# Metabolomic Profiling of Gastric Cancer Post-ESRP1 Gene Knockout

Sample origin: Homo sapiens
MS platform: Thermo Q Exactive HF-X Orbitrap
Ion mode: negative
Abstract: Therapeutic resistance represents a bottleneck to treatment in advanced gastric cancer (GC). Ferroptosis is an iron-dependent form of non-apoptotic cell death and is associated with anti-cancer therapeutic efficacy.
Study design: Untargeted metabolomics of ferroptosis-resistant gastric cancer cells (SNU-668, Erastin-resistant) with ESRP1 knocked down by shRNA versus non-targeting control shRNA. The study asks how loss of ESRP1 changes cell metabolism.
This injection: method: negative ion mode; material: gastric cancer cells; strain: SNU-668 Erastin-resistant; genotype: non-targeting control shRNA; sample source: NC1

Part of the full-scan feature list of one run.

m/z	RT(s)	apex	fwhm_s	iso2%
472.645	443	1.9e6	4	-
502.637	443	1.8e6	4	-
414.748	443	1.7e6	4	-
298.744	443	1.7e6	5	-
395.691	443	1.6e6	3	-
464.662	443	1.4e6	2	-
494.605	443	1.4e6	4	-
353.742	443	1.3e6	3	-
157.914	443	1.3e6	7	-
394.663	443	1.1e6	3	-
140.888	443	1.1e6	4	-
163.839	443	1.0e6	5	-
384.724	443	9.8e5	2	-
236.768	443	9.0e5	5	-
420.647	443	8.8e5	3	-
504.634	443	8.8e5	2	-
99.925	443	8.2e5	5	-
80.157	443	6.5e5	6	-
427.681	443	3.6e6	3	-
325.790	443	3.4e6	5	-
416.651	443	3.4e6	4	-
414.654	443	3.2e6	4	-
114.919	443	3.1e6	15	-
182.886	443	2.7e6	2	-
208.843	443	2.5e6	4	-
334.755	443	2.3e6	4	-
272.756	443	2.2e6	3	-
412.657	443	2.2e6	3	-
130.862	443	2.2e6	3	-
416.746	443	2.0e6	4	-
390.716	443	2.0e6	5	-
429.678	443	2.0e6	2	-
451.702	443	1.8e6	4	-
378.690	443	1.8e6	5	-
492.608	443	1.7e6	4	-
353.785	443	1.7e6	4	-
430.717	443	1.6e6	4	-
326.791	443	1.5e6	5	-
430.674	443	1.5e6	4	-
371.776	443	1.5e6	3	-
140.886	443	1.3e6	7	-
376.693	443	1.2e6	4	-
296.793	443	1.2e6	5	-
401.683	443	1.2e6	2	-
512.665	443	1.1e6	3	-
236.773	443	1.1e6	3	-
470.649	443	1.0e6	3	-
406.691	443	9.7e5	5	-
210.840	443	9.7e5	3	-
491.611	443	9.6e5	3	-
206.845	444	3.3e6	5	-
425.684	444	3.1e6	4	-
130.916	444	3.0e6	5	-
282.770	444	2.9e6	6	-
204.848	444	2.1e6	4	-
226.871	444	2.1e6	4	-
397.688	444	2.0e6	4	-
286.765	444	2.0e6	5	-
310.770	444	1.8e6	5	-
500.640	444	1.7e6	4	-
402.722	444	1.6e6	4	-
418.742	444	1.4e6	3	-
488.614	444	1.3e6	2	-
136.880	444	1.2e6	6	-
309.801	444	3.5e6	4	-
161.902	444	3.4e6	6	-
394.690	444	2.9e6	4	-
341.790	444	2.3e6	5	-
316.788	444	2.3e6	5	-
405.720	444	2.2e6	4	-
437.709	444	1.9e6	5	-
315.792	444	1.8e6	5	-
415.655	444	1.6e6	3	-
421.689	444	1.5e6	2	-
510.668	444	1.5e6	2	-
490.611	444	1.4e6	4	-
474.641	444	1.3e6	3	-
440.746	445	3.6e6	5	-
447.738	445	3.4e6	5	-
157.943	445	2.3e6	5	-
448.735	445	2.0e6	2	-
469.762	445	1.6e6	6	-
323.824	445	1.2e6	3	-
400.744	445	1.0e6	3	-
352.815	445	2.9e6	2	-
318.829	445	2.8e6	4	-
330.855	445	2.7e6	5	-
347.824	445	2.7e6	2	-
441.747	445	2.6e6	4	-
558.720	445	2.5e6	2	77
328.858	445	1.8e6	5	-
564.755	445	1.5e6	3	-
214.877	445	1.4e6	12	-
375.840	445	1.2e6	3	-
125.912	445	9.6e5	6	-
568.750	446	3.3e6	2	-
466.795	446	3.1e6	4	-
461.805	446	3.0e6	2	-
566.752	446	2.6e6	2	-
580.776	446	2.3e6	3	-
362.844	446	2.0e6	5	-
575.785	446	1.8e6	5	-
467.797	446	1.6e6	1	-
383.871	446	1.4e6	3	-
385.869	446	1.3e6	5	-
169.934	446	1.2e6	9	-
489.820	446	1.2e6	5	-
332.852	446	1.2e6	5	-
487.822	446	1.1e6	2	-
571.748	446	1.0e6	2	-
490.821	446	9.4e5	4	-
572.745	446	9.1e5	3	-
674.698	446	8.4e5	4	-
329.858	446	7.7e5	5	-
587.811	446	3.5e6	3	-
471.833	446	3.2e6	4	-
597.840	446	2.2e6	2	-
137.944	446	1.9e6	8	-
585.813	446	1.8e6	3	-
574.784	446	1.8e6	4	-
135.006	446	1.4e6	4	-
372.872	446	1.4e6	3	-
395.897	446	1.4e6	4	-
456.861	446	1.3e6	3	-
342.881	446	8.4e5	3	-
680.733	446	7.6e5	3	-
491.891	446	3.7e6	2	-
596.839	446	3.6e6	3	-
306.939	446	3.4e6	4	-
163.001	446	3.4e6	4	-
283.914	446	3.4e6	4	-
173.030	446	3.3e6	3	-
236.932	446	3.2e6	3	-
501.920	446	3.0e6	2	-
584.812	446	2.8e6	3	-
454.864	446	2.8e6	3	-
462.895	446	2.8e6	2	-
464.892	446	2.7e6	2	-
594.841	446	2.4e6	3	-
452.866	446	2.3e6	3	-
502.917	446	2.1e6	2	-
598.837	446	2.1e6	2	-
393.900	446	2.0e6	4	-
463.896	446	1.9e6	2	-
578.873	446	1.8e6	2	-
606.868	446	1.7e6	2	-
568.844	446	1.7e6	2	56
576.875	446	1.7e6	2	-
226.966	446	1.6e6	3	-
455.865	446	1.6e6	2	-
235.936	446	1.6e6	2	-
595.842	446	1.5e6	3	-
338.886	446	1.4e6	4	-
472.924	446	1.4e6	2	-
599.838	446	1.3e6	2	-
453.867	446	1.3e6	3	-
307.940	446	1.2e6	3	-
92.959	446	1.2e6	5	-
330.917	446	1.2e6	3	-
444.897	446	1.2e6	2	-
253.922	446	1.1e6	4	-
466.891	446	1.0e6	2	-
474.922	446	9.7e5	2	-
566.847	446	9.5e5	2	-
509.877	446	9.3e5	2	-
403.929	446	8.1e5	2	-
102.988	446	8.1e5	4	-
137.003	446	7.8e5	3	-
179.991	446	7.6e5	4	-
501.847	446	7.2e5	4	-
682.825	446	7.1e5	2	-
251.925	447	2.1e6	4	-
155.978	447	1.7e6	2	-
106.956	447	1.6e6	5	-
465.893	447	1.5e6	2	-
254.973	447	1.2e6	3	-
558.816	447	1.1e6	2	-
499.849	447	1.0e6	4	-
322.886	447	9.3e5	4	-
350.912	447	9.0e5	3	-
434.868	447	6.8e5	2	-
500.850	447	6.4e5	3	-
341.885	447	6.1e5	2	-
406.874	447	4.7e5	2	-
228.900	447	2.1e6	4	-
218.934	447	1.3e6	8	-
320.888	447	1.2e6	4	-
128.959	447	8.3e5	4	-
540.819	447	5.0e5	3	-
163.839	448	3.6e6	8	-
216.937	448	2.6e6	14	-
165.836	448	2.2e6	5	-
270.787	448	1.5e6	3	-
340.883	448	1.2e6	5	-
331.856	448	9.0e5	6	-
530.790	448	8.6e5	4	-
193.853	448	8.4e5	3	-
278.907	448	7.7e5	2	-
218.871	448	6.4e5	6	-
94.956	448	5.4e5	4	-
398.842	448	5.2e5	3	-
189.861	448	2.1e6	3	-
268.791	448	1.8e6	4	-
312.857	448	1.4e6	8	-
321.827	448	1.1e6	4	-
266.794	448	1.1e6	6	-
148.916	448	1.0e6	5	-
324.820	448	7.6e5	6	-
276.822	448	6.6e5	3	-
278.819	448	6.1e5	4	-
177.844	448	4.2e5	3	-
168.831	449	3.5e6	4	-
444.740	449	3.0e6	4	73
216.874	449	1.3e6	5	-
310.860	449	1.3e6	7	-
242.804	449	7.5e5	8	-
481.788	449	6.6e5	5	-
378.785	449	4.3e5	4	-
442.743	449	2.7e6	4	-
328.763	449	1.5e6	6	97
443.744	449	1.5e6	3	-
448.735	449	1.0e6	3	-
264.858	449	9.8e5	7	-
364.798	449	9.2e5	5	-
176.825	449	9.2e5	4	-
308.773	449	8.9e5	7	-
306.760	449	8.7e5	6	-
315.792	449	8.5e5	5	-
339.793	449	7.8e5	4	-
316.789	449	7.6e5	4	-
268.879	449	7.5e5	8	-
337.816	449	7.0e5	5	-
258.762	449	6.8e5	7	-
471.760	449	6.3e5	2	-
270.876	449	6.0e5	8	-
374.827	449	5.6e5	5	-
334.754	449	4.4e5	5	-
128.880	449	4.4e5	3	-
256.764	449	3.5e5	9	-
304.763	450	2.4e6	7	-
208.905	450	2.3e6	14	-
340.789	450	1.7e6	4	59
260.847	450	1.2e6	5	-
299.772	450	8.5e5	5	-
332.758	450	7.5e5	7	-
386.722	450	7.5e5	5	-
118.930	450	7.3e5	11	-
414.654	450	7.3e5	5	-
339.813	450	7.3e5	5	-
434.712	450	6.3e5	3	-
150.953	450	6.3e5	4	-
469.762	450	5.9e5	6	-
335.819	450	5.5e5	6	-
412.724	450	5.4e5	3	-
347.844	450	5.0e5	3	-
325.726	450	4.8e5	7	-
460.718	450	3.9e5	3	-
273.893	450	3.7e5	4	-
308.800	450	2.7e6	5	-
302.828	450	2.4e6	6	-
298.771	450	2.3e6	5	-
258.850	450	9.8e5	11	-
138.951	450	9.5e5	9	-
305.763	450	8.6e5	3	-
398.748	450	8.4e5	4	-
296.793	450	8.0e5	6	-
424.683	450	8.0e5	5	-
327.787	450	7.7e5	7	-
128.919	450	7.3e5	8	-
206.845	450	7.1e5	5	-
155.948	450	6.8e5	9	-
210.902	450	6.7e5	9	-
426.680	450	6.5e5	4	-
244.801	450	6.5e5	9	-
326.766	450	6.5e5	4	-
140.949	450	6.2e5	12	-
406.716	450	5.8e5	4	-
362.801	450	5.7e5	4	-
221.081	450	5.4e5	7	-
306.822	450	5.3e5	3	-
404.720	450	5.3e5	3	-
156.907	450	5.1e5	6	-
157.914	450	4.0e5	4	-
398.685	450	3.6e5	6	-
206.908	451	2.7e6	13	-
301.769	451	1.8e6	4	-
303.766	451	1.7e6	5	-
249.834	451	1.7e6	8	-
294.796	451	1.4e6	9	-
290.802	451	1.0e6	8	-
265.854	451	9.9e5	7	-
378.690	451	7.9e5	6	-
140.887	451	7.7e5	9	-
130.917	451	7.7e5	9	-
396.750	451	7.6e5	5	-
204.791	451	6.8e5	8	-
182.883	451	6.8e5	8	-
157.872	451	5.8e5	6	-
414.722	451	5.5e5	3	-
356.767	451	5.1e5	5	-
354.681	451	4.4e5	4	-
182.946	451	4.2e5	5	-
303.096	451	4.2e5	12	-
281.926	451	4.0e5	14	-
329.847	451	3.8e5	5	-
184.867	451	3.5e5	6	-
132.857	451	3.4e5	9	-
128.897	451	3.2e5	4	-
154.898	451	2.3e6	14	-
223.815	451	2.3e6	9	-
321.732	451	2.0e6	7	-
292.799	451	1.9e6	9	-
316.737	451	1.6e6	8	-
248.821	451	1.1e6	9	-
347.750	451	9.4e5	6	-
310.770	451	7.3e5	4	-
317.738	451	7.3e5	6	-
206.788	451	7.1e5	10	-
326.723	451	6.9e5	7	-
349.747	451	5.9e5	6	-
208.842	451	5.7e5	3	-
157.870	451	5.6e5	10	-
138.927	451	5.4e5	3	-
422.686	451	5.2e5	2	-
366.795	451	5.2e5	8	-
262.844	451	4.7e5	9	-
208.786	451	4.3e5	9	-
379.691	451	4.2e5	3	-
214.850	451	4.1e5	9	-
416.651	451	3.8e5	3	-
130.894	451	3.5e5	4	-
186.924	452	3.0e6	11	-
156.895	452	1.5e6	14	-
250.818	452	1.4e6	9	-
135.894	452	1.3e6	10	-
298.744	452	8.3e5	7	-
388.719	452	8.2e5	5	-
252.815	452	8.1e5	10	-
345.753	452	7.6e5	9	-
380.687	452	6.8e5	6	-
204.848	452	5.0e5	9	-
256.835	452	4.8e5	9	-
283.771	452	4.3e5	6	-
186.931	452	4.3e5	8	-
142.949	452	3.7e5	2	-
336.709	452	3.6e5	4	-
132.914	452	3.4e5	11	-
132.867	452	2.4e6	13	-
251.831	452	2.3e6	11	-
284.767	452	1.4e6	10	-
286.881	452	1.0e6	7	-
300.741	452	9.5e5	7	-
286.765	452	8.5e5	9	-
212.853	452	4.9e5	7	-
238.792	452	4.4e5	10	-
112.895	452	3.6e5	17	-
295.797	452	3.4e5	6	-
136.891	453	3.2e6	13	-
319.735	453	1.7e6	7	-
288.879	453	8.4e5	11	-
157.943	453	5.9e5	11	-
152.883	453	5.0e5	5	-
159.911	453	4.6e5	6	-
252.926	453	3.6e5	7	-
108.901	453	3.2e6	19	-
282.770	453	1.8e6	11	-
253.828	453	1.5e6	9	-
134.864	453	1.5e6	12	-
198.876	453	9.1e5	9	-
280.773	453	7.7e5	10	-
394.664	453	3.9e5	5	-
168.854	453	3.8e5	6	-
277.837	453	3.8e5	5	-
172.842	454	3.7e6	12	-
144.869	454	1.5e6	17	-
176.885	454	9.5e5	7	-
480.861	454	4.7e5	3	-
177.965	454	4.4e5	4	-
184.973	454	3.4e5	7	-
340.883	454	3.4e5	12	-
210.005	454	3.3e5	9	-
252.975	454	3.3e5	9	-
151.873	454	1.0e6	13	-
240.789	454	8.9e5	6	-
148.863	454	6.2e5	8	-
158.919	454	3.6e5	11	-
111.019	455	1.7e6	24	-
130.086	455	1.5e6	9	-
156.865	455	1.3e6	12	-
146.866	455	1.2e6	14	-
242.786	455	5.0e5	9	-
224.818	455	3.5e5	7	-
128.866	455	3.3e5	4	-
178.882	455	8.9e5	8	-
196.879	455	6.0e5	12	-
254.839	455	4.9e5	10	-
171.888	455	4.2e5	11	-
154.868	456	2.3e6	12	-
136.862	456	7.3e5	12	-
371.877	456	3.0e5	12	-
